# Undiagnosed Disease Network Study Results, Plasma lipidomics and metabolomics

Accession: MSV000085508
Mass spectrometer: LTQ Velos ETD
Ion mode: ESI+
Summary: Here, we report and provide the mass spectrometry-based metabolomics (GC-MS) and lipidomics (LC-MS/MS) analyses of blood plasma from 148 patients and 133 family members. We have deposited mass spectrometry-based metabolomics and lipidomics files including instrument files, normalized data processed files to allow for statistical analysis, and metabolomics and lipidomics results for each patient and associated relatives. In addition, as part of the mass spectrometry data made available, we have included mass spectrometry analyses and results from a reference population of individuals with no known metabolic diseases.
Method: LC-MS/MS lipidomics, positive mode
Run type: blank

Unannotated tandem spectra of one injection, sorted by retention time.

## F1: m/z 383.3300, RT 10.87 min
365.2859 | 1000
347.2581 | 102
341.3062 | 61
337.3152 | 104
323.1917 | 216
309.2049 | 72
295.1456 | 158
283.2351 | 52
281.1649 | 51
271.1658 | 62
269.1404 | 57
267.2073 | 86
253.1298 | 216
251.1243 | 60
239.1884 | 75
209.1323 | 47
181.0220 | 62
177.1890 | 47
163.1700 | 86
157.1179 | 92
137.0631 | 85
123.0836 | 116

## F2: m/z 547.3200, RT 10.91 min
538.7447 | 75
532.0556 | 46
530.3113 | 675
529.4252 | 1000
528.5641 | 309
512.3036 | 110
511.3421 | 70
503.3925 | 112
501.3788 | 51
489.2340 | 202
487.2504 | 308
485.4590 | 51
471.2692 | 46
459.3562 | 84
428.3655 | 56
427.1912 | 64
417.2167 | 280
375.1518 | 51
347.3239 | 51
343.1135 | 56
311.1687 | 48
195.1069 | 52

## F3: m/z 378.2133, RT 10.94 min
361.2614 | 1000
360.2138 | 709
359.2311 | 166
343.1939 | 227
342.1591 | 82
320.2736 | 136
318.0080 | 262
301.2202 | 119
248.1726 | 338
230.9773 | 138
195.1005 | 133
157.1050 | 442
142.0936 | 88
141.0032 | 240
137.0676 | 111
123.0387 | 187
115.0645 | 283
113.0272 | 268
111.0935 | 173
101.0291 | 180
99.0740 | 426
97.1059 | 216

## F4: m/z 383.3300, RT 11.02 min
365.2215 | 1000
347.2322 | 120
337.2162 | 90
325.1749 | 67
323.1938 | 191
309.1514 | 84
295.1304 | 178
281.1447 | 52
253.1265 | 191
251.1014 | 84
247.2691 | 108
239.0753 | 65
237.1411 | 56
223.0872 | 60
195.0761 | 66
193.0512 | 51
181.0940 | 49
163.1584 | 67
157.1480 | 78
137.0327 | 116
135.1433 | 47
123.0977 | 110

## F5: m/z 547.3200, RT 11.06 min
538.9564 | 68
530.3559 | 512
529.4556 | 1000
528.6356 | 395
512.3177 | 148
511.3281 | 118
503.3052 | 76
501.5242 | 81
489.1919 | 202
487.3698 | 266
485.4124 | 65
473.2489 | 73
470.3295 | 61
459.2333 | 156
447.3188 | 69
445.2696 | 60
443.2617 | 70
428.3480 | 58
417.2365 | 264
333.1338 | 65
211.1171 | 57
123.0706 | 62

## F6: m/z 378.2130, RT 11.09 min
361.1967 | 1000
360.2843 | 764
359.3371 | 177
343.2720 | 259
342.1965 | 91
333.3683 | 89
320.2406 | 92
318.1826 | 249
248.1447 | 300
171.1602 | 103
159.1704 | 140
157.0522 | 356
142.0900 | 95
141.1613 | 151
125.1126 | 135
123.1115 | 208
115.0524 | 284
113.1468 | 341
101.1246 | 206
99.0175 | 541
97.0828 | 330
95.0745 | 111

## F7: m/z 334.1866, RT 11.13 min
317.1571 | 1000
316.1800 | 480
306.1502 | 65
299.1167 | 265
289.2388 | 73
257.1519 | 95
215.1176 | 189
187.2213 | 71
171.0456 | 344
169.0992 | 226
167.0838 | 118
157.0549 | 193
152.9391 | 72
149.1192 | 161
141.1815 | 66
131.0254 | 77
115.1072 | 217
113.1205 | 155
109.1359 | 146
101.1198 | 225
99.0708 | 126
97.0822 | 251

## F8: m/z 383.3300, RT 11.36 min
365.2802 | 1000
347.1948 | 107
337.2581 | 130
325.1637 | 99
324.2204 | 47
323.1354 | 268
309.1149 | 83
295.1283 | 216
267.2066 | 62
253.1353 | 236
251.0862 | 82
247.2466 | 131
239.1913 | 73
225.0171 | 55
211.1196 | 54
209.1411 | 73
183.1912 | 62
181.1532 | 51
163.1811 | 82
157.1640 | 78
137.0075 | 94
123.0678 | 118

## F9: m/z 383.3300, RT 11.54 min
365.2752 | 1000
347.2338 | 133
337.3175 | 91
325.2091 | 72
323.1779 | 285
309.1946 | 109
295.2533 | 219
285.2925 | 51
281.1660 | 60
271.3077 | 54
269.1674 | 62
267.1793 | 60
253.2255 | 181
251.1505 | 80
247.2523 | 100
239.1526 | 75
209.0928 | 65
193.0968 | 55
183.1967 | 62
157.1668 | 90
137.0620 | 93
123.1152 | 102

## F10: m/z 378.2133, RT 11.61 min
361.3017 | 1000
360.3152 | 789
359.4142 | 265
343.2885 | 179
336.3323 | 107
334.3633 | 104
318.0836 | 376
290.3298 | 126
248.1946 | 284
213.1935 | 144
171.1534 | 136
159.1895 | 139
157.0620 | 297
142.1795 | 134
141.0754 | 217
137.1098 | 155
123.1336 | 275
115.0835 | 288
113.1227 | 282
101.0217 | 214
99.1123 | 611
84.9744 | 119

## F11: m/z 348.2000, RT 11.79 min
331.1435 | 1000
330.3256 | 620
312.9982 | 335
306.1085 | 77
303.2255 | 87
292.3127 | 76
290.2738 | 87
288.1747 | 74
285.0170 | 86
245.1917 | 85
229.1546 | 62
224.1536 | 64
215.1990 | 62
169.1163 | 101
167.1615 | 66
157.0689 | 73
123.0761 | 90
112.0363 | 65
111.0753 | 85
101.0726 | 66
99.0721 | 70
86.1182 | 386

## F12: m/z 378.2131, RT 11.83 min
361.2606 | 856
360.3186 | 1000
359.2737 | 128
343.2706 | 237
342.4080 | 176
334.1588 | 116
332.1790 | 132
318.2894 | 324
290.2289 | 145
248.2059 | 318
159.1506 | 112
157.1109 | 503
155.1287 | 116
142.1540 | 139
141.1720 | 310
137.1041 | 155
123.1635 | 138
115.0775 | 416
113.1399 | 406
111.1348 | 209
101.0812 | 209
99.1302 | 597

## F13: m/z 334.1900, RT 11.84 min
317.1895 | 1000
316.2757 | 557
299.2544 | 191
289.3300 | 74
274.2428 | 96
271.1330 | 89
243.1890 | 107
215.2200 | 196
204.1994 | 93
187.1344 | 145
171.1586 | 273
169.0902 | 303
167.0956 | 186
157.1377 | 199
155.1805 | 115
149.0854 | 196
131.1085 | 133
125.0962 | 85
113.1352 | 320
111.1155 | 81
101.1394 | 255
99.1321 | 250

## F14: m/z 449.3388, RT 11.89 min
432.2340 | 390
431.3336 | 1000
414.3514 | 77
413.3943 | 126
407.2768 | 59
405.3186 | 74
404.2936 | 75
403.3701 | 100
391.2723 | 141
389.1972 | 351
361.2885 | 201
349.3894 | 89
347.2760 | 77
335.2214 | 232
319.3339 | 158
293.1877 | 60
291.2243 | 53
277.2504 | 76
239.2016 | 83
235.2256 | 72
169.1822 | 56
123.1634 | 68

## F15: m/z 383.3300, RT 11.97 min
365.2414 | 1000
347.2195 | 116
337.3096 | 105
325.2533 | 91
323.1865 | 248
309.2002 | 74
295.1069 | 228
283.1182 | 72
267.2162 | 69
253.1111 | 217
251.1201 | 68
247.2025 | 82
239.1262 | 71
237.0648 | 63
211.0672 | 70
209.0602 | 83
197.2155 | 60
195.1002 | 71
163.1589 | 93
157.1284 | 96
137.0457 | 96
123.0722 | 98

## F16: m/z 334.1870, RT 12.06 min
317.2446 | 1000
316.2148 | 620
299.2310 | 220
274.2498 | 167
215.1617 | 208
171.2071 | 253
169.2128 | 187
167.1741 | 107
157.1902 | 186
155.1485 | 123
153.1085 | 92
151.0935 | 123
149.1905 | 162
131.1683 | 101
123.1621 | 124
115.1565 | 201
112.9899 | 223
111.0925 | 83
109.1074 | 229
101.1136 | 235
99.1050 | 117
97.1234 | 388

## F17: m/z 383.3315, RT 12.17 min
365.2924 | 1000
347.1696 | 141
337.1967 | 94
325.1722 | 82
323.2677 | 230
309.1586 | 76
295.1259 | 219
283.0916 | 69
281.1018 | 60
269.1572 | 65
253.1646 | 253
251.1771 | 87
247.2270 | 136
211.1075 | 74
197.0890 | 65
195.0695 | 61
179.1308 | 73
165.1696 | 58
163.1297 | 90
157.1348 | 90
137.0116 | 97
123.0949 | 111

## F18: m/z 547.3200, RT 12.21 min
538.6249 | 58
530.4404 | 726
529.4097 | 1000
528.4667 | 325
512.3514 | 188
511.3556 | 77
503.2444 | 85
501.3816 | 52
489.2331 | 159
488.3444 | 56
487.1797 | 234
485.3757 | 76
473.3214 | 73
471.4244 | 82
459.1544 | 124
447.2555 | 75
433.2819 | 63
427.2365 | 60
417.2847 | 181
289.1000 | 52
285.2765 | 55
283.1223 | 62

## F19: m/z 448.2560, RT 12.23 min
439.7995 | 71
431.2116 | 1000
430.3031 | 349
429.3966 | 182
413.1975 | 274
412.3069 | 73
403.2689 | 332
402.3053 | 80
388.3409 | 94
371.3646 | 122
318.1416 | 274
290.1544 | 76
169.0874 | 173
157.1588 | 148
141.0412 | 111
125.1427 | 76
123.1247 | 103
115.0492 | 136
113.0488 | 108
109.0662 | 87
99.0139 | 203
97.0801 | 104

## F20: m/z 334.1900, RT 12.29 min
317.2625 | 1000
316.2167 | 379
299.2337 | 124
292.2763 | 59
283.2113 | 55
274.2550 | 73
257.1757 | 77
215.1964 | 148
204.1471 | 70
187.1556 | 75
171.1445 | 203
169.1253 | 201
157.1262 | 208
148.9961 | 156
127.0872 | 69
123.1506 | 67
113.0872 | 248
111.1486 | 111
109.0531 | 127
101.0941 | 233
99.0716 | 187
97.0925 | 192

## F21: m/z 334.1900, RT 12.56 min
317.1938 | 1000
316.3703 | 521
306.2369 | 57
299.1156 | 179
298.0201 | 57
274.2044 | 94
271.2550 | 57
243.2472 | 60
241.2616 | 90
171.1795 | 214
169.1690 | 164
167.2066 | 129
157.0941 | 242
149.0942 | 177
141.1443 | 95
139.1362 | 78
131.0917 | 82
113.0699 | 272
109.1145 | 126
101.0879 | 261
99.1100 | 107
97.1184 | 239

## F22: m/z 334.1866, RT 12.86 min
317.1127 | 1000
316.2204 | 795
299.2250 | 273
292.1742 | 77
289.2451 | 81
288.2137 | 87
274.1695 | 105
271.2433 | 103
215.2078 | 177
171.1529 | 316
169.1295 | 240
167.0800 | 125
157.0887 | 145
155.0482 | 81
149.0564 | 152
122.9576 | 151
115.1186 | 274
113.0355 | 277
111.1316 | 78
101.1155 | 255
99.0902 | 199
97.0736 | 354

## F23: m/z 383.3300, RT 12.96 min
366.2958 | 74
365.3346 | 1000
347.1566 | 132
337.2535 | 104
325.2386 | 71
323.2282 | 300
309.1603 | 89
295.1884 | 194
271.2053 | 73
267.1533 | 60
253.1581 | 271
247.2130 | 142
239.1558 | 72
225.0771 | 79
213.1996 | 58
211.1411 | 71
197.0907 | 59
195.1583 | 59
163.1544 | 107
157.0306 | 85
137.1222 | 97
123.0427 | 82

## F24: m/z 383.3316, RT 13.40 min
365.2246 | 1000
347.2067 | 102
337.3783 | 116
325.1422 | 70
323.1586 | 250
309.1444 | 63
295.1791 | 172
281.2780 | 64
271.2289 | 70
267.1291 | 73
253.1179 | 243
251.1505 | 88
247.2382 | 106
239.1833 | 99
237.1288 | 61
209.1323 | 73
195.1353 | 64
165.1133 | 58
163.1439 | 71
157.0752 | 99
137.0744 | 68
123.1318 | 102

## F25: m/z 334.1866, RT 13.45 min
317.1726 | 1000
316.3409 | 463
299.2170 | 134
289.2422 | 75
270.8796 | 48
215.2235 | 172
204.1611 | 56
199.0236 | 52
171.1607 | 208
169.1926 | 273
166.9598 | 111
157.0982 | 151
155.1667 | 76
149.0870 | 146
141.1491 | 60
139.1310 | 66
130.9212 | 55
115.1379 | 132
113.0493 | 170
111.1286 | 54
100.9995 | 184
99.1271 | 163

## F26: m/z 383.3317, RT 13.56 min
365.2504 | 1000
347.2252 | 108
337.1944 | 92
325.1190 | 73
323.1450 | 231
309.1750 | 64
295.1298 | 160
271.1768 | 75
268.9818 | 66
253.1010 | 161
251.1470 | 75
247.2358 | 98
239.1914 | 72
237.1220 | 56
225.0270 | 57
211.1021 | 55
193.1165 | 53
181.0814 | 53
163.1893 | 59
157.1440 | 107
137.0500 | 87
123.0131 | 75

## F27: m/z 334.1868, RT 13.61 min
317.1431 | 1000
316.2240 | 649
299.2866 | 180
298.1738 | 94
288.1344 | 93
274.2691 | 96
271.2182 | 115
215.1905 | 159
204.1646 | 110
171.1689 | 143
169.1024 | 257
167.1039 | 147
157.1256 | 160
149.0415 | 140
141.0981 | 90
131.1358 | 101
123.1166 | 90
115.0713 | 230
113.1136 | 193
109.0869 | 108
101.0745 | 259
99.1348 | 146

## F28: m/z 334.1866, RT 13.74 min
317.1321 | 1000
316.2837 | 595
299.2018 | 360
274.2386 | 119
267.0692 | 108
259.1289 | 102
215.1220 | 211
204.1191 | 94
171.1708 | 226
169.1515 | 252
167.1410 | 178
157.0515 | 177
149.1226 | 235
141.0982 | 124
123.1633 | 138
115.1506 | 158
113.0902 | 275
111.1010 | 116
109.1324 | 136
101.1370 | 264
99.0930 | 265
97.0623 | 280

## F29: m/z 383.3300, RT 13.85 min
365.2772 | 1000
347.3268 | 94
337.2638 | 122
325.2896 | 86
323.3314 | 241
309.1783 | 77
295.2350 | 150
279.2380 | 53
271.2297 | 69
269.2680 | 49
267.1456 | 53
253.1074 | 251
247.2217 | 111
237.1783 | 69
225.2468 | 57
223.2254 | 53
209.1833 | 62
179.2245 | 61
163.1247 | 85
157.1720 | 91
137.0868 | 86
123.1301 | 104

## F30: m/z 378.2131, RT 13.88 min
361.1515 | 1000
360.2587 | 861
343.2706 | 162
320.2623 | 102
318.1156 | 303
315.0895 | 143
290.1114 | 160
248.1662 | 210
231.2613 | 110
157.1730 | 453
155.1463 | 113
141.1003 | 204
131.1741 | 102
125.1362 | 114
123.0741 | 143
115.0195 | 413
113.0250 | 295
111.0897 | 256
109.1133 | 110
101.0685 | 234
99.0332 | 470
97.1064 | 278

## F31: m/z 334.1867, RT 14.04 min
317.1317 | 1000
316.1668 | 535
299.2636 | 192
274.1265 | 62
257.1679 | 85
215.1620 | 171
204.2414 | 123
187.0819 | 66
171.1418 | 247
169.1289 | 267
167.0766 | 170
164.1845 | 66
157.1272 | 321
155.0883 | 58
149.0134 | 157
123.0948 | 132
115.0803 | 201
113.0486 | 195
111.1446 | 80
109.1065 | 167
101.0862 | 200
97.0396 | 245

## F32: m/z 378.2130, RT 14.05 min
361.2135 | 1000
360.3025 | 997
359.3694 | 331
343.2690 | 305
342.2245 | 129
320.2445 | 141
318.1530 | 239
290.2620 | 136
248.2301 | 327
231.1247 | 218
171.1649 | 131
156.9999 | 422
155.1970 | 112
142.1613 | 177
141.0637 | 208
137.1758 | 109
125.0916 | 103
123.1552 | 256
115.0923 | 358
101.0306 | 297
99.0661 | 613
97.0928 | 443

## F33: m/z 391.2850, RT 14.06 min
375.2477 | 498
374.3420 | 378
373.3578 | 104
357.3008 | 164
329.2904 | 51
280.1424 | 932
279.1575 | 484
262.2042 | 206
261.2120 | 79
195.2030 | 70
168.0735 | 129
167.0465 | 186
157.0821 | 56
150.0387 | 456
149.0009 | 1000
141.1763 | 49
123.0633 | 65
115.0880 | 52
113.1050 | 407
99.0756 | 97
97.0849 | 60
71.0495 | 180

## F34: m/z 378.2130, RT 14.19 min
361.2102 | 916
360.2865 | 1000
343.2489 | 242
342.3745 | 174
334.7612 | 124
332.3396 | 119
320.2212 | 125
318.3023 | 273
315.2166 | 124
311.2636 | 116
290.3030 | 118
289.3287 | 126
248.2673 | 236
157.1038 | 444
155.1344 | 145
141.0887 | 322
123.1613 | 259
115.1167 | 536
113.0698 | 359
111.1307 | 238
99.0519 | 574
97.1302 | 392

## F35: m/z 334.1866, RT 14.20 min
317.1937 | 1000
316.2541 | 378
298.9960 | 69
298.2393 | 66
273.9701 | 50
271.1508 | 59
215.2147 | 170
203.0823 | 74
171.0936 | 179
169.1593 | 147
167.1875 | 109
165.1433 | 63
157.1179 | 132
149.1205 | 121
125.0733 | 61
123.0441 | 103
115.0954 | 112
113.1192 | 215
111.0656 | 118
109.1280 | 135
101.1212 | 191
99.1180 | 89

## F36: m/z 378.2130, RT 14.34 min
361.2371 | 823
360.1380 | 1000
343.3139 | 133
342.3100 | 73
336.9525 | 71
319.2086 | 71
318.1976 | 294
301.2032 | 97
290.2518 | 73
289.2961 | 114
248.0838 | 237
231.1567 | 73
195.2389 | 142
157.1175 | 408
141.1464 | 194
137.0666 | 133
123.1094 | 238
115.0440 | 404
113.1474 | 236
101.1376 | 249
99.1354 | 466
97.1021 | 336

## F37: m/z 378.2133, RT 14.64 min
361.3213 | 893
360.3481 | 1000
359.6946 | 407
343.2264 | 241
342.2498 | 169
318.2771 | 354
248.2141 | 316
231.1550 | 136
195.2086 | 156
169.2040 | 161
157.0899 | 570
155.1783 | 264
141.1030 | 240
138.9301 | 146
123.1447 | 305
115.0626 | 417
113.1403 | 421
111.1028 | 395
101.1399 | 285
99.1273 | 582
97.0931 | 369
95.0592 | 242

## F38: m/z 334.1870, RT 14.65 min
317.2288 | 1000
316.2166 | 571
299.0951 | 174
298.1902 | 95
274.2079 | 108
243.0821 | 75
241.3015 | 77
221.9802 | 78
215.1711 | 310
204.2044 | 102
169.1637 | 244
167.1628 | 247
157.1482 | 241
155.1192 | 64
149.0593 | 173
141.1740 | 165
115.1246 | 238
113.1400 | 247
111.1160 | 80
109.0872 | 132
101.0275 | 341
97.1046 | 263

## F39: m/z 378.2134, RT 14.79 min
361.2191 | 774
360.3552 | 1000
359.3899 | 336
343.2647 | 329
336.2396 | 127
332.3219 | 119
318.1613 | 370
316.2337 | 121
315.2253 | 128
248.1190 | 465
195.1796 | 112
157.1356 | 595
155.0341 | 105
142.1453 | 117
141.1499 | 210
137.1385 | 108
125.1293 | 158
123.1665 | 270
115.0613 | 527
113.1152 | 281
99.0883 | 555
95.1064 | 157

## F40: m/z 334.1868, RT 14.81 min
317.1664 | 1000
316.1616 | 652
299.2025 | 121
289.1270 | 89
274.1657 | 89
271.1801 | 111
267.3252 | 98
215.1993 | 180
187.1926 | 70
171.1703 | 254
169.1114 | 192
167.1232 | 129
157.1528 | 143
155.1277 | 150
125.0283 | 92
123.1243 | 86
115.1463 | 245
111.1071 | 116
109.1123 | 196
101.1249 | 244
99.0776 | 221
97.1109 | 276

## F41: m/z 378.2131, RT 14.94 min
361.2665 | 1000
360.3091 | 922
343.2753 | 157
336.2630 | 100
318.1111 | 200
248.1371 | 257
239.1357 | 101
171.2048 | 98
157.1572 | 325
155.1598 | 130
142.1072 | 154
141.1455 | 245
125.0797 | 103
123.0718 | 225
115.0862 | 441
113.1283 | 199
111.1521 | 125
100.9466 | 185
99.0600 | 539
97.0712 | 305
95.0699 | 116
84.9939 | 109

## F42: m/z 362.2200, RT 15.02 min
345.1290 | 1000
344.2578 | 304
327.0564 | 152
320.1247 | 45
317.2318 | 42
302.2942 | 70
295.2762 | 44
287.1730 | 42
285.1372 | 62
243.1860 | 71
232.2405 | 58
169.1690 | 89
157.1181 | 128
141.1259 | 88
133.1360 | 73
132.1194 | 128
123.1280 | 71
115.0558 | 55
113.0163 | 141
101.0445 | 104
99.0937 | 177
97.1015 | 138

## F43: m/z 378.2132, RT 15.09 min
361.1726 | 697
360.2817 | 1000
343.1653 | 214
342.3280 | 88
334.2126 | 72
318.2102 | 145
315.2501 | 63
301.1516 | 71
290.0813 | 77
248.2104 | 258
177.1193 | 66
157.0631 | 375
155.1737 | 91
141.0829 | 190
137.0876 | 127
133.1180 | 68
123.0350 | 216
115.1113 | 269
113.1309 | 293
111.1187 | 220
101.1231 | 135
99.0707 | 470

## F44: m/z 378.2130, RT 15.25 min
361.1903 | 1000
360.3000 | 946
359.3382 | 83
343.1859 | 211
342.3613 | 143
336.2480 | 92
334.3344 | 164
318.2021 | 288
315.3701 | 88
311.2066 | 92
301.1517 | 81
262.2566 | 77
195.1710 | 83
157.1377 | 383
141.1545 | 159
123.0735 | 271
115.1466 | 371
113.1261 | 278
111.1462 | 209
101.1220 | 163
99.0057 | 538
97.0411 | 363

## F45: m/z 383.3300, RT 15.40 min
365.2717 | 1000
347.2590 | 97
337.3179 | 135
325.2177 | 98
323.1620 | 232
309.2355 | 69
295.2467 | 176
281.2142 | 63
271.2280 | 56
253.2094 | 192
251.0966 | 91
247.2454 | 115
239.2618 | 82
237.1717 | 50
225.1295 | 60
211.2372 | 58
209.1436 | 59
195.0625 | 68
163.0678 | 65
157.0867 | 102
137.0101 | 83
122.9885 | 85

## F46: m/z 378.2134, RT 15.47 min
361.1261 | 909
360.2370 | 1000
359.2783 | 235
343.2284 | 153
342.1632 | 163
333.6943 | 123
318.2390 | 324
315.2052 | 112
304.2677 | 112
290.2842 | 138
289.3434 | 134
248.1685 | 296
195.2396 | 132
159.0549 | 173
157.1625 | 414
141.0883 | 339
123.1319 | 263
113.0593 | 400
101.1256 | 163
98.9873 | 691
97.1151 | 358
95.0796 | 131

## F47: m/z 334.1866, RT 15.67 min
317.1696 | 1000
316.2746 | 517
299.2493 | 166
292.2487 | 111
274.2078 | 142
243.1973 | 73
215.2377 | 155
171.1101 | 288
169.1896 | 283
167.1338 | 192
157.0434 | 193
149.1490 | 189
131.1117 | 118
127.1657 | 68
125.1071 | 67
113.1410 | 202
111.1522 | 236
109.0721 | 87
101.0641 | 276
99.1281 | 136
97.0985 | 273
95.1146 | 74

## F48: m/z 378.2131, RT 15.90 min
361.1474 | 844
360.2509 | 1000
359.3058 | 130
343.2410 | 208
342.2479 | 98
318.2032 | 391
290.2019 | 125
289.2793 | 100
248.2303 | 168
195.2264 | 161
157.1138 | 431
142.0990 | 90
141.1854 | 243
123.0879 | 188
121.0924 | 85
115.1272 | 333
113.1393 | 264
111.1371 | 185
101.1007 | 203
99.0892 | 407
97.0998 | 298
95.1342 | 103

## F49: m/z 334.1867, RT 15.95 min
317.1955 | 1000
316.1895 | 591
315.3530 | 71
299.0211 | 227
274.0180 | 195
256.8584 | 80
229.1225 | 82
215.0777 | 164
187.1724 | 75
171.1416 | 177
169.0688 | 172
167.1779 | 162
157.0961 | 150
149.1615 | 112
130.8729 | 75
115.1101 | 280
113.1325 | 200
111.1493 | 151
109.0961 | 208
101.1384 | 231
99.0890 | 203
97.0791 | 278

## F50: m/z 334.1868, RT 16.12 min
317.1593 | 1000
316.2188 | 607
299.1114 | 150
288.2560 | 99
276.2449 | 139
274.1705 | 160
271.3020 | 68
215.2280 | 171
171.0385 | 219
169.1374 | 294
166.9452 | 106
157.0707 | 245
149.1091 | 86
141.1006 | 69
130.9701 | 64
123.1249 | 122
115.0408 | 177
113.0944 | 137
111.0941 | 117
109.1031 | 106
101.0464 | 221
97.0664 | 203

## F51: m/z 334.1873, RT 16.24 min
317.2755 | 1000
316.2507 | 526
306.2159 | 70
299.2549 | 130
276.2589 | 61
267.2023 | 62
256.2598 | 57
221.1758 | 66
215.1624 | 215
201.1420 | 55
187.1671 | 77
171.1309 | 207
169.1098 | 138
167.2167 | 154
157.0522 | 207
155.0384 | 115
149.0870 | 199
141.1812 | 59
124.9937 | 125
115.0513 | 211
113.0952 | 327
101.0814 | 220

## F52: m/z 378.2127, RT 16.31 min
361.2879 | 973
360.2875 | 1000
343.2061 | 234
318.0979 | 488
311.1783 | 172
290.2098 | 164
248.1435 | 294
234.0910 | 138
231.1474 | 150
157.1281 | 477
155.1328 | 132
142.1209 | 134
141.0614 | 396
137.0418 | 163
125.0807 | 113
123.0655 | 257
115.0998 | 335
113.0464 | 371
109.0206 | 114
100.9663 | 414
99.0451 | 622
97.0484 | 353

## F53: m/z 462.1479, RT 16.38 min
430.0901 | 313
413.4291 | 43
360.0300 | 895
359.0290 | 266
342.0197 | 1000
341.0203 | 326
325.9889 | 65
288.8499 | 48
286.0777 | 39
227.2513 | 47
219.0579 | 46
216.1813 | 43
207.0336 | 47
180.9002 | 42
150.0443 | 74
149.0452 | 248
126.1438 | 39
126.1001 | 38

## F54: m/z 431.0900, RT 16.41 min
413.3274 | 24
360.9995 | 203
360.1043 | 60
359.0512 | 44
343.0175 | 1000
342.0661 | 330
341.0350 | 229
312.3265 | 42
311.2920 | 128

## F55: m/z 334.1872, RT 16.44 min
317.2425 | 1000
316.2336 | 866
299.3298 | 154
298.3466 | 94
290.2548 | 95
274.2203 | 115
257.2292 | 71
250.1427 | 109
204.2000 | 115
171.1756 | 125
169.1932 | 209
167.1774 | 97
149.0826 | 132
139.1270 | 94
127.1395 | 98
123.0833 | 93
115.0745 | 253
113.0773 | 207
111.0658 | 123
109.0859 | 115
101.0897 | 246
97.0723 | 322

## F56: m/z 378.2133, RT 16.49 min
361.2048 | 1000
360.2394 | 825
359.3348 | 123
343.2188 | 178
342.2493 | 174
336.2707 | 89
319.1129 | 83
318.1973 | 265
290.1945 | 125
248.1776 | 215
231.1178 | 144
157.0825 | 278
141.0623 | 189
139.0940 | 118
137.1276 | 102
123.0102 | 174
115.0838 | 286
113.1135 | 245
111.1387 | 251
101.1160 | 268
99.0631 | 454
97.0295 | 320

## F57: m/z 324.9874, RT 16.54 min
324.9877 | 1000
309.9612 | 6
237.1111 | 6
209.0798 | 7
193.0849 | 6
123.0422 | 7

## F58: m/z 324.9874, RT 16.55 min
307.2121 | 1000
306.2144 | 227
289.2899 | 198
283.1695 | 53
279.3136 | 146
278.6944 | 75
267.1809 | 176
265.1744 | 261
263.1737 | 65
251.1311 | 64
237.0790 | 172
223.2092 | 56
211.1749 | 75
209.1820 | 103
207.1484 | 50
195.1843 | 89
193.1543 | 67
181.1520 | 75
177.2136 | 49
167.1434 | 49
125.1113 | 48
123.1349 | 139

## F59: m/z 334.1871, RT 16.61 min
317.1382 | 1000
316.2110 | 666
299.1865 | 209
298.3291 | 102
274.2216 | 159
215.1054 | 258
204.2238 | 99
171.0601 | 337
169.1530 | 303
157.0768 | 324
155.0546 | 106
149.1494 | 164
137.1459 | 84
131.1026 | 98
123.1301 | 120
115.1390 | 215
113.0776 | 269
111.1502 | 77
109.0574 | 128
101.0864 | 391
99.0961 | 161
97.1223 | 305

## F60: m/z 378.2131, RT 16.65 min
361.1805 | 1000
360.2176 | 959
359.3249 | 128
343.2466 | 207
342.3301 | 138
332.2677 | 132
318.1430 | 395
248.2068 | 357
195.0785 | 119
159.1427 | 129
157.0249 | 494
155.1099 | 136
141.1163 | 187
137.0387 | 201
123.1207 | 152
115.1459 | 394
113.0153 | 302
111.1020 | 277
101.0163 | 353
99.0790 | 550
97.0916 | 312
95.0442 | 145

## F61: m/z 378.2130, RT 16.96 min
361.1768 | 696
360.1909 | 1000
343.2818 | 161
342.2430 | 102
332.3016 | 89
327.1692 | 110
318.1674 | 215
289.2542 | 101
278.0697 | 86
248.2500 | 258
231.1332 | 138
191.2178 | 116
157.1211 | 423
141.1222 | 304
139.1219 | 85
123.0707 | 298
115.1414 | 444
113.1020 | 274
111.1446 | 218
101.1014 | 123
99.0459 | 574
97.0768 | 316

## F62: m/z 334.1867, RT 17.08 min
317.1820 | 1000
316.1945 | 710
299.2509 | 187
276.1679 | 82
274.1864 | 130
257.3121 | 115
215.1977 | 143
202.2439 | 91
187.1030 | 104
171.1399 | 270
169.1617 | 312
167.1243 | 115
157.1575 | 132
149.1650 | 103
139.0598 | 69
131.1163 | 70
115.1360 | 154
113.0189 | 158
111.1183 | 159
109.0891 | 104
101.0932 | 238
99.0593 | 93

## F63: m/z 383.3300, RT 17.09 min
366.2787 | 62
365.2903 | 1000
347.3320 | 89
337.2415 | 114
327.0504 | 150
325.2480 | 82
323.2011 | 251
309.2085 | 69
295.2060 | 144
281.1548 | 62
271.1763 | 69
257.2249 | 64
253.2128 | 189
251.1022 | 77
247.2143 | 92
239.0547 | 71
225.1336 | 81
211.2251 | 64
163.1294 | 94
157.0961 | 100
137.0582 | 62
123.0912 | 64
